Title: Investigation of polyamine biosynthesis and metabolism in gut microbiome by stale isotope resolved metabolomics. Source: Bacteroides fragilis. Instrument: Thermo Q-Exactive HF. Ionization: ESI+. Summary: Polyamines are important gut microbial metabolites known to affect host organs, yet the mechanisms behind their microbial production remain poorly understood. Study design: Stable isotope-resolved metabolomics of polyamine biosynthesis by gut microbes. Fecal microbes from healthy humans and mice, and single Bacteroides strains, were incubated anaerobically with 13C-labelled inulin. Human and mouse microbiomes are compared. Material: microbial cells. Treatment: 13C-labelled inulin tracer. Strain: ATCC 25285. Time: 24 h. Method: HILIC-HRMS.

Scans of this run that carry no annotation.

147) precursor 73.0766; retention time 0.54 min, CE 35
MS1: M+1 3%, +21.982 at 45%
Mass	intensity
56.050	1.00
73.077	0.66

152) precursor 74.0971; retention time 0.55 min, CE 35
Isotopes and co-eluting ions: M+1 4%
Mass	intensity
74.097	1.00
56.050	0.06
64.052	0.01

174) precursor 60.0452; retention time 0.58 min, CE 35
Mass	intensity
60.045	1.00
56.430	0.02
54.574	0.02

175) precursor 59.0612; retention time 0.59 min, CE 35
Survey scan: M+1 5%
Mass	intensity
59.061	1.00
58.066	0.07
58.924	0.01

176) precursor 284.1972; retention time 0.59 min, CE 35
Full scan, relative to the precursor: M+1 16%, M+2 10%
Mass	intensity
239.139	1.00
193.134	0.81
109.076	0.67
122.072	0.60
80.927	0.51
206.019	0.49
110.072	0.46
240.124	0.46
207.125	0.45
66.091	0.42
163.098	0.42
257.177	0.42
145.018	0.41
119.859	0.39

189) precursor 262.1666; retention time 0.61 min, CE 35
Mass	intensity
262.166	1.00
124.087	0.22
109.077	0.22
204.125	0.19
218.140	0.19
177.114	0.17
203.130	0.16
138.103	0.16
112.088	0.15
110.072	0.15
122.072	0.15
217.145	0.14
150.103	0.14
235.156	0.14

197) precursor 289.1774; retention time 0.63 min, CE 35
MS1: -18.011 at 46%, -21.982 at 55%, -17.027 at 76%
Mass	intensity
289.179	1.00
124.087	0.35
272.151	0.34
262.166	0.32
138.103	0.28
205.952	0.23
230.141	0.23
110.072	0.23
112.087	0.22
176.119	0.22
218.141	0.21
162.103	0.20
137.071	0.20
136.087	0.19

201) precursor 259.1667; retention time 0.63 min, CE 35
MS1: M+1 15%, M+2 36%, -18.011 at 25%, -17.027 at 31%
Mass	intensity
259.167	1.00
232.156	0.23
203.130	0.19
136.087	0.18
176.093	0.17
162.103	0.17
124.087	0.16
129.019	0.15
138.103	0.14
150.103	0.14
216.125	0.14
163.098	0.13
109.077	0.13
189.114	0.13

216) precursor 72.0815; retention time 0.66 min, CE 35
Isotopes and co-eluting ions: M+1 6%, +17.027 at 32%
Mass	intensity
72.082	1.00
55.055	0.55
56.050	0.44
57.058	0.23
63.661	0.02
66.294	0.02
69.231	0.02
63.660	0.02
66.336	0.02
58.216	0.02
65.045	0.02

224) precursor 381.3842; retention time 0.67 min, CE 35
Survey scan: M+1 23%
Mass	intensity
128.954	1.00
75.087	0.55
162.103	0.50
270.710	0.48
112.087	0.45
297.251	0.44
114.870	0.43
277.998	0.42
60.965	0.41
66.024	0.39

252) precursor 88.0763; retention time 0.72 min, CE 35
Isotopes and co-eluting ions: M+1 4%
Mass	intensity
88.076	1.00
70.066	0.06
63.936	0.01

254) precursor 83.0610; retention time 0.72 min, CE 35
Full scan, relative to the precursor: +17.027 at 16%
Mass	intensity
83.061	1.00
56.050	0.05
75.055	0.03
53.995	0.02

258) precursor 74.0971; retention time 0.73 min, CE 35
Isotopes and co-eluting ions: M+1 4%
Mass	intensity
74.097	1.00
56.050	0.05
57.046	0.01
57.034	0.01

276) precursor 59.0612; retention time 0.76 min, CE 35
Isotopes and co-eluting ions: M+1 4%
Mass	intensity
59.061	1.00
58.066	0.04
59.087	0.01

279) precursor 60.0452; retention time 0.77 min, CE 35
Mass	intensity
60.045	1.00
56.761	0.03
55.685	0.03
56.764	0.03
50.420	0.02
52.710	0.02

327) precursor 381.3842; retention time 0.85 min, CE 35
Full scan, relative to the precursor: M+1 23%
Mass	intensity
304.877	1.00
170.162	0.99
50.503	0.96
176.743	0.93
56.453	0.92
58.184	0.90
58.428	0.89
50.851	0.88
50.668	0.86
109.726	0.83
56.310	0.83
237.419	0.82
101.984	0.82
58.502	0.81

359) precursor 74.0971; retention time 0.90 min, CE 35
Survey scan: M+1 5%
Mass	intensity
74.097	1.00
56.050	0.06
57.045	0.01
58.915	0.01
69.023	0.01

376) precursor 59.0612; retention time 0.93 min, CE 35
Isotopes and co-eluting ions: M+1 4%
Mass	intensity
59.061	1.00
58.066	0.02

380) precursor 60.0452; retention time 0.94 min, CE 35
Mass	intensity
60.045	1.00
50.088	0.02
52.283	0.02

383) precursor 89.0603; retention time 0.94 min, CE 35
Mass	intensity
70.066	1.00
72.045	0.71
72.082	0.27
57.040	0.15

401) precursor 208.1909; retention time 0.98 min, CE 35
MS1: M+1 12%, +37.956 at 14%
Mass	intensity
163.098	1.00
149.083	0.95
166.109	0.92
124.087	0.86
95.061	0.67
81.071	0.62
153.812	0.61
150.079	0.57
86.982	0.54
167.093	0.53
110.072	0.49

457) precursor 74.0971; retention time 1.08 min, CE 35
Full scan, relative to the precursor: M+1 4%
Mass	intensity
74.097	1.00
56.050	0.05
57.046	0.01
57.034	0.01
61.010	0.01
70.064	0.01

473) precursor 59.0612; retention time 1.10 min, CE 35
Mass	intensity
59.061	1.00
58.066	0.02
59.003	0.01

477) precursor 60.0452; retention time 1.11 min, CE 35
Mass	intensity
60.045	1.00
52.744	0.03
54.364	0.03
57.227	0.02
56.915	0.02
52.070	0.02
56.809	0.02

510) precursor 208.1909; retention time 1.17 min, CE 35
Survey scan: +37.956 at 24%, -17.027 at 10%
Mass	intensity
163.098	1.00
149.082	0.96
89.060	0.77
180.114	0.60
124.885	0.59
191.093	0.56
99.101	0.51
192.873	0.51
111.056	0.51
194.885	0.50
124.087	0.49
137.083	0.49
155.199	0.48
147.848	0.48

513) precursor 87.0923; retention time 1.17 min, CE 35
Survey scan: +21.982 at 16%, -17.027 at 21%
Mass	intensity
70.066	1.00
87.092	0.21
56.952	0.12
56.967	0.09
53.084	0.08

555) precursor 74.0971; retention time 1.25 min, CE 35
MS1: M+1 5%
Mass	intensity
74.097	1.00
56.050	0.05
66.663	0.01
57.046	0.01
69.336	0.01
52.944	0.01
63.968	0.01
57.008	0.01
56.970	0.01
70.991	0.01

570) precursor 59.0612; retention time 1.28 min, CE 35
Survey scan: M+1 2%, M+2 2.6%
Mass	intensity
59.061	1.00
51.923	0.01

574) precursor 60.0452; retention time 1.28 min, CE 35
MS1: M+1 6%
Mass	intensity
60.045	1.00
56.803	0.03
52.660	0.02

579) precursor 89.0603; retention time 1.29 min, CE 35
Mass	intensity
72.045	1.00
70.066	0.72
72.082	0.42

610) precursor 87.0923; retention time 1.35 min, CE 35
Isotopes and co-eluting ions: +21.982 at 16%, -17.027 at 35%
Mass	intensity
70.066	1.00
87.092	0.28
70.914	0.09
58.894	0.09

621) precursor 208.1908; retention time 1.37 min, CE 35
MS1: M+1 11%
Mass	intensity
191.093	1.00
89.060	0.80
72.026	0.78
97.879	0.73
93.070	0.70
116.046	0.67
179.080	0.63
87.999	0.63
166.108	0.62

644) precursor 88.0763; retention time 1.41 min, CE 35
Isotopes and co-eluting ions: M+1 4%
Mass	intensity
88.076	1.00
70.066	0.07
72.045	0.02
72.090	0.01
58.916	0.01

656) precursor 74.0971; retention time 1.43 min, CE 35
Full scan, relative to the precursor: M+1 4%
Mass	intensity
74.097	1.00
56.050	0.06
66.246	0.01
69.147	0.01
58.845	0.01
61.144	0.01
61.187	0.01
69.080	0.01
69.096	0.01

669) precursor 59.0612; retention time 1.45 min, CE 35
Mass	intensity
59.061	1.00
58.066	0.02

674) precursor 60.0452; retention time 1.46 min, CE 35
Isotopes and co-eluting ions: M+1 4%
Mass	intensity
60.045	1.00
54.820	0.03
56.790	0.02
56.879	0.02
52.553	0.02

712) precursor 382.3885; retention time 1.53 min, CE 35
Mass	intensity
193.133	1.00
202.108	0.95
123.117	0.85
338.342	0.60
59.028	0.59
81.071	0.53
95.086	0.49
186.997	0.47
82.074	0.46
56.903	0.40
155.954	0.38

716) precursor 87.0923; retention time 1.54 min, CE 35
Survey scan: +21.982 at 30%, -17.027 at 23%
Mass	intensity
70.066	1.00
87.092	0.17
63.883	0.11
59.091	0.10
51.018	0.09

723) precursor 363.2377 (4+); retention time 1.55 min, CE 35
Mass	intensity
202.108	1.00
123.117	0.60
143.094	0.53
216.123	0.29
193.139	0.23
102.092	0.22
184.133	0.22
284.684	0.19
245.150	0.16
145.050	0.15
302.197	0.13
485.285	0.11
284.186	0.10
284.517	0.10

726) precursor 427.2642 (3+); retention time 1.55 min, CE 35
Mass	intensity
202.108	1.00
216.123	0.76
123.117	0.57
143.094	0.48
250.155	0.27
284.186	0.21
159.065	0.20
284.683	0.20
184.134	0.19
145.050	0.19
355.891	0.13
285.184	0.13
485.286	0.12
356.226	0.12

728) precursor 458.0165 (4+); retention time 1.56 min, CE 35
Mass	intensity
202.108	1.00
143.094	0.40
216.124	0.35
284.187	0.25
285.184	0.20
250.155	0.19
284.684	0.18
184.134	0.17
584.358	0.14
145.050	0.14
245.150	0.12
318.173	0.12
198.026	0.12
485.286	0.11

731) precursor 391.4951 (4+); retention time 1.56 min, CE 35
Mass	intensity
149.024	1.00
202.108	0.45
143.094	0.27
216.123	0.26
123.117	0.23
284.684	0.13
250.155	0.12
167.034	0.11
184.134	0.10
145.050	0.10
284.186	0.09
159.065	0.07
416.229	0.06
203.111	0.06

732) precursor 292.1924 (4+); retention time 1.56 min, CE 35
Mass	intensity
202.108	1.00
123.117	0.65
143.094	0.63
216.123	0.44
302.197	0.27
193.139	0.26
145.050	0.23
81.071	0.23
184.134	0.21
203.621	0.20
190.125	0.20
102.092	0.20
245.150	0.19
114.566	0.18

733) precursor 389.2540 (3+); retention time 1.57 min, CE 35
Mass	intensity
202.108	1.00
123.117	0.70
143.094	0.52
216.124	0.45
223.064	0.41
225.043	0.33
284.683	0.30
299.062	0.30
193.139	0.30
184.134	0.26
102.092	0.25
245.150	0.23
284.186	0.22
84.081	0.20

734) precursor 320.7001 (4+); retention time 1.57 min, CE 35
Mass	intensity
202.108	1.00
143.094	0.99
123.117	0.91
216.123	0.54
145.050	0.35
303.305	0.32
250.155	0.30
95.086	0.25
184.134	0.21
416.228	0.20
97.102	0.19
190.125	0.19
243.147	0.16
109.102	0.16

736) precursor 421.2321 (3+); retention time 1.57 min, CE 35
Mass	intensity
202.108	1.00
216.123	0.60
123.117	0.56
143.094	0.51
118.069	0.38
318.174	0.36
601.353	0.25
198.026	0.24
250.155	0.19
485.288	0.18
285.184	0.16
159.066	0.14
145.050	0.13
284.186	0.13

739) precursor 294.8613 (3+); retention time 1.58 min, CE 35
Mass	intensity
202.108	1.00
143.094	0.93
123.117	0.80
216.124	0.54
102.092	0.37
304.874	0.32
81.071	0.31
193.139	0.25
302.197	0.25
202.832	0.23
250.154	0.22
145.050	0.20
245.150	0.19
84.081	0.18

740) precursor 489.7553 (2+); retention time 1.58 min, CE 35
Mass	intensity
202.108	1.00
216.123	0.83
123.117	0.76
118.069	0.74
449.777	0.64
450.279	0.40
318.174	0.35
382.695	0.32
342.717	0.23
285.180	0.21
81.071	0.21
198.026	0.21
84.081	0.19
159.065	0.19

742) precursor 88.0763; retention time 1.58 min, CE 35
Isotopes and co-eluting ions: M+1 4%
Mass	intensity
88.076	1.00
70.066	0.06
72.045	0.02
81.990	0.01

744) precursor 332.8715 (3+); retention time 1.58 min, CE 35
Mass	intensity
202.108	1.00
143.094	0.80
216.123	0.80
123.117	0.79
190.125	0.31
250.155	0.30
159.065	0.26
145.050	0.25
416.228	0.25
244.134	0.24
81.071	0.22
223.064	0.20
245.150	0.15
261.499	0.15

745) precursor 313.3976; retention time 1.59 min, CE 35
Mass	intensity
202.108	1.00
143.094	0.72
123.117	0.60
216.124	0.38
250.155	0.23
145.050	0.23
245.150	0.20
184.133	0.17
304.871	0.17
190.125	0.17
114.566	0.17
243.148	0.15
202.774	0.14
159.065	0.12

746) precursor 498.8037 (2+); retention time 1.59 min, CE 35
Mass	intensity
216.123	1.00
202.108	0.68
123.117	0.51
391.744	0.28
159.065	0.26
284.684	0.24
84.081	0.24
285.183	0.19
81.071	0.17
284.186	0.16
485.287	0.14
184.133	0.14
498.803	0.14
115.039	0.11

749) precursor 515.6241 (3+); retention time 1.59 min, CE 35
Mass	intensity
202.108	1.00
216.123	0.55
123.117	0.40
118.069	0.37
143.094	0.27
143.016	0.25
284.683	0.24
485.286	0.22
304.871	0.20
285.182	0.20
284.186	0.19
489.307	0.19
318.174	0.18
184.133	0.17

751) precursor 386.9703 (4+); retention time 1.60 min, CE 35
Mass	intensity
202.108	1.00
123.117	0.54
143.094	0.50
216.124	0.34
304.874	0.24
118.069	0.19
184.134	0.17
145.050	0.17
250.155	0.16
198.026	0.15
245.150	0.13
318.174	0.12
601.354	0.12
284.186	0.11

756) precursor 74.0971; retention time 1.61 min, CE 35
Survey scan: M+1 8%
Mass	intensity
74.097	1.00
56.050	0.06
57.046	0.02
65.861	0.02
71.624	0.01
63.226	0.01
68.699	0.01
65.941	0.01
52.254	0.01
68.753	0.01
68.638	0.01

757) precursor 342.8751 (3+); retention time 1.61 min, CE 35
Mass	intensity
202.108	1.00
123.117	0.89
143.094	0.81
216.124	0.44
145.050	0.38
81.071	0.32
102.092	0.24
184.134	0.21
114.566	0.20
246.134	0.20
157.013	0.18
159.066	0.18
84.081	0.16
250.155	0.15

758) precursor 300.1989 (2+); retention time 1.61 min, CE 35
Mass	intensity
202.108	1.00
123.117	0.94
193.139	0.80
216.124	0.75
143.094	0.70
102.092	0.63
250.155	0.40
81.071	0.38
300.199	0.30
145.050	0.29
114.566	0.25
159.066	0.22
302.196	0.21
84.081	0.20

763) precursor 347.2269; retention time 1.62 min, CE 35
Mass	intensity
202.108	1.00
143.094	0.46
123.117	0.44
216.123	0.35
145.050	0.23
284.684	0.16
245.150	0.15
284.186	0.13
184.133	0.13
227.139	0.12
250.155	0.12
193.139	0.11
324.218	0.11
285.184	0.10

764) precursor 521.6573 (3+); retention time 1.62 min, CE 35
Mass	intensity
216.123	1.00
202.108	0.91
123.117	0.51
284.684	0.29
159.065	0.26
284.186	0.25
391.744	0.25
285.182	0.24
184.133	0.24
485.286	0.21
299.062	0.19
450.619	0.18
145.050	0.16
699.406	0.15

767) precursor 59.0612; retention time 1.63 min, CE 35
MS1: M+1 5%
Mass	intensity
59.061	1.00
58.066	0.01

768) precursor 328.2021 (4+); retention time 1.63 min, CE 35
Mass	intensity
202.108	1.00
123.117	0.60
143.094	0.53
145.050	0.30
216.123	0.27
245.150	0.15
193.139	0.14
102.092	0.13
346.150	0.12
250.154	0.11
190.125	0.10
184.133	0.10
284.185	0.09
114.566	0.09

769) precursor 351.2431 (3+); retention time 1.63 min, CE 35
Mass	intensity
202.108	1.00
123.117	0.63
143.094	0.46
193.139	0.40
102.092	0.37
81.071	0.27
184.134	0.23
145.050	0.21
216.123	0.20
84.081	0.19
284.684	0.19
245.150	0.17
302.196	0.17
317.881	0.15

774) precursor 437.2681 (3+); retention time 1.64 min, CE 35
Mass	intensity
202.108	1.00
123.117	0.70
216.123	0.49
143.094	0.41
184.134	0.33
149.024	0.31
145.050	0.28
284.684	0.27
284.186	0.22
102.092	0.20
285.182	0.19
246.134	0.18
346.150	0.18
159.065	0.17

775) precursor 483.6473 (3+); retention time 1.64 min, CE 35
Mass	intensity
202.108	1.00
123.117	0.50
216.123	0.50
284.683	0.36
284.186	0.27
285.182	0.26
102.092	0.25
184.134	0.23
485.286	0.21
334.728	0.21
483.647	0.19
412.274	0.17
145.050	0.16
585.375	0.14

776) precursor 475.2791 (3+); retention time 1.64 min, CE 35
Mass	intensity
202.108	1.00
216.123	0.81
123.117	0.63
159.065	0.36
143.094	0.34
145.050	0.33
381.300	0.29
284.684	0.25
184.134	0.22
346.149	0.21
363.172	0.21
250.155	0.21
285.183	0.19
215.116	0.18

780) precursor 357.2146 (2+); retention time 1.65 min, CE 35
Mass	intensity
216.123	1.00
143.094	0.96
202.108	0.77
250.155	0.74
123.117	0.64
159.065	0.45
184.134	0.22
81.071	0.20
115.039	0.20
250.656	0.19
145.050	0.17
416.229	0.15
99.045	0.15
84.081	0.14

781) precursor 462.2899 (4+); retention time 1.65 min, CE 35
Mass	intensity
359.029	1.00
202.108	0.64
216.123	0.38
429.089	0.29
360.029	0.28
143.094	0.17
284.684	0.17
184.133	0.17
167.056	0.16
284.186	0.15
149.045	0.14
225.043	0.14
430.089	0.12
250.155	0.12

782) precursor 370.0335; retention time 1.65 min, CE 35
Mass	intensity
202.108	1.00
143.094	0.59
216.123	0.36
184.133	0.22
145.050	0.22
284.684	0.22
250.155	0.18
245.150	0.15
284.186	0.14
324.217	0.12
285.183	0.11
159.066	0.10
285.010	0.10
227.139	0.10

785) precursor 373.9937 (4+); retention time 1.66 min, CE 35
Mass	intensity
202.108	1.00
123.117	0.59
143.094	0.46
216.123	0.41
145.050	0.25
171.126	0.21
303.205	0.19
184.134	0.19
284.186	0.17
284.684	0.14
258.170	0.14
245.150	0.14
324.217	0.13
250.155	0.12

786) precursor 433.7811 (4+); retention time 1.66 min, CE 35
Mass	intensity
202.108	1.00
123.117	0.44
216.123	0.31
284.684	0.26
284.186	0.21
393.262	0.20
143.094	0.20
184.133	0.19
285.182	0.19
145.050	0.17
485.286	0.13
334.728	0.13
245.150	0.12
193.139	0.12

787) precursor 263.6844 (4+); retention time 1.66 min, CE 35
Mass	intensity
202.108	1.00
123.117	0.83
143.094	0.62
193.139	0.56
102.092	0.39
302.196	0.34
120.058	0.25
145.050	0.24
81.071	0.24
193.640	0.17
184.134	0.17
345.238	0.16
245.150	0.15
293.191	0.14

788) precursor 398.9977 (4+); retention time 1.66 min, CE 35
Mass	intensity
202.108	1.00
123.117	0.57
143.094	0.42
216.123	0.35
145.050	0.28
184.134	0.25
284.186	0.20
284.684	0.19
346.150	0.16
246.134	0.14
245.150	0.14
285.184	0.13
159.066	0.12
324.217	0.11

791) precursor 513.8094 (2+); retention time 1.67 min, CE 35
Mass	intensity
202.108	1.00
216.123	0.85
123.117	0.73
246.134	0.46
284.683	0.41
102.092	0.37
84.081	0.34
513.809	0.30
159.065	0.30
406.749	0.26
285.183	0.26
89.060	0.25
81.071	0.24
284.186	0.23

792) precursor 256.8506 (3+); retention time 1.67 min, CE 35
Mass	intensity
102.092	1.00
202.108	0.87
123.117	0.80
193.139	0.65
302.197	0.63
212.095	0.58
143.094	0.56
81.071	0.38
345.239	0.35
304.863	0.26
145.050	0.22
202.568	0.21
85.065	0.18
223.487	0.18

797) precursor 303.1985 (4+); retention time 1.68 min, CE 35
Mass	intensity
202.108	1.00
123.117	0.88
143.094	0.72
145.050	0.37
216.124	0.33
114.566	0.29
102.092	0.28
165.107	0.21
245.151	0.18
304.865	0.17
113.060	0.17
159.066	0.16
193.139	0.15
202.369	0.14

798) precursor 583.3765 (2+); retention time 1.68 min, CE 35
Mass	intensity
216.123	1.00
202.108	1.00
123.117	0.67
583.378	0.63
102.092	0.61
84.081	0.41
285.181	0.36
476.318	0.36
184.170	0.30
282.280	0.30
284.186	0.29
159.066	0.24
284.683	0.24
375.767	0.24

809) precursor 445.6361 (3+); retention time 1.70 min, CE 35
Mass	intensity
359.029	1.00
202.108	0.49
167.056	0.35
360.029	0.32
123.117	0.28
225.043	0.19
102.092	0.19
149.045	0.18
334.728	0.16
284.684	0.14
342.998	0.13
184.134	0.13
445.636	0.12
284.186	0.12

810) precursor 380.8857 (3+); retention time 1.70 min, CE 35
Mass	intensity
202.108	1.00
216.123	0.83
123.117	0.82
143.094	0.76
145.050	0.46
159.065	0.38
81.071	0.35
346.150	0.29
184.134	0.23
250.154	0.22
215.116	0.20
102.092	0.18
84.081	0.18
114.566	0.17

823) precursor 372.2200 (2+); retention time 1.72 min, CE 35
Mass	intensity
123.117	1.00
202.108	0.96
143.094	0.90
216.123	0.79
265.160	0.55
102.092	0.47
246.134	0.46
250.155	0.42
159.065	0.42
145.050	0.41
81.071	0.31
84.081	0.26
184.134	0.24
372.220	0.22

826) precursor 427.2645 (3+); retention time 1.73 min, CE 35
Mass	intensity
202.108	1.00
216.123	0.96
123.117	0.54
143.094	0.45
250.155	0.32
284.683	0.28
184.133	0.26
159.065	0.25
284.186	0.19
355.891	0.19
145.050	0.19
285.182	0.18
485.286	0.13
356.225	0.13

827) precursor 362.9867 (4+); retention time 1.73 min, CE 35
Mass	intensity
202.108	1.00
123.117	0.54
143.094	0.45
216.123	0.34
184.134	0.24
102.092	0.22
284.684	0.21
193.139	0.19
145.050	0.19
284.186	0.16
302.197	0.13
245.150	0.13
250.155	0.12
285.183	0.12

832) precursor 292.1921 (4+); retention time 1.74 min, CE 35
Mass	intensity
202.108	1.00
123.117	0.70
143.094	0.63
193.139	0.39
216.123	0.32
302.196	0.26
81.071	0.25
102.092	0.24
145.050	0.22
245.150	0.22
250.154	0.20
184.134	0.16
227.139	0.15
114.566	0.14

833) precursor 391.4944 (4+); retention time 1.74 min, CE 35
Mass	intensity
202.108	1.00
216.123	0.68
143.094	0.53
123.117	0.49
149.024	0.44
284.684	0.26
250.155	0.24
184.134	0.24
145.050	0.23
159.065	0.18
285.184	0.15
284.186	0.14
416.228	0.13
203.111	0.11

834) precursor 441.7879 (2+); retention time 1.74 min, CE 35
Mass	intensity
216.123	1.00
202.108	0.91
123.117	0.77
334.728	0.58
102.092	0.58
441.788	0.50
284.684	0.38
159.065	0.33
184.133	0.31
84.081	0.31
81.071	0.27
335.230	0.26
143.094	0.23
284.186	0.23

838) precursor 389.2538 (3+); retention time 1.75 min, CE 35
Mass	intensity
202.108	1.00
123.117	0.58
216.123	0.56
143.094	0.43
102.092	0.33
184.133	0.30
193.139	0.27
284.683	0.25
284.186	0.19
81.071	0.18
317.881	0.18
285.183	0.18
250.155	0.17
223.064	0.17

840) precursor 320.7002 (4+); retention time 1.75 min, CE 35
Mass	intensity
202.108	1.00
143.094	0.77
123.117	0.66
216.123	0.58
250.155	0.32
145.050	0.23
184.133	0.21
245.150	0.18
159.065	0.17
416.228	0.15
227.139	0.15
243.147	0.15
190.125	0.13
114.566	0.13

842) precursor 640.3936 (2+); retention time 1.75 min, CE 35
Mass	intensity
216.123	1.00
202.108	0.50
123.117	0.37
159.065	0.19
285.181	0.19
640.393	0.18
298.202	0.17
533.333	0.14
391.744	0.14
284.186	0.14
432.784	0.12
166.159	0.11
485.286	0.11
982.586	0.11

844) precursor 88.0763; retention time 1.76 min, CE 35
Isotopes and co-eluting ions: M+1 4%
Mass	intensity
88.076	1.00
70.066	0.05
72.045	0.01

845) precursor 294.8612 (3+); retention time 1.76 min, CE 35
Mass	intensity
202.108	1.00
143.094	0.77
123.117	0.76
216.123	0.52
102.092	0.40
193.139	0.32
302.197	0.29
250.155	0.25
81.071	0.23
145.050	0.22
223.488	0.22
114.566	0.18
159.065	0.17
184.133	0.17

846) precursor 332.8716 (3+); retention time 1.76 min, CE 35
Mass	intensity
202.108	1.00
216.123	0.95
143.094	0.81
123.117	0.69
159.065	0.30
250.155	0.28
81.071	0.28
145.050	0.25
416.228	0.24
190.125	0.21
184.134	0.16
261.498	0.15
84.081	0.15
114.566	0.14

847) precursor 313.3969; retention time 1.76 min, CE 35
Mass	intensity
202.108	1.00
143.094	0.67
123.117	0.56
216.123	0.45
145.050	0.26
184.133	0.21
250.155	0.20
245.150	0.17
243.147	0.16
227.139	0.16
190.125	0.16
159.065	0.14
114.565	0.14
203.111	0.10
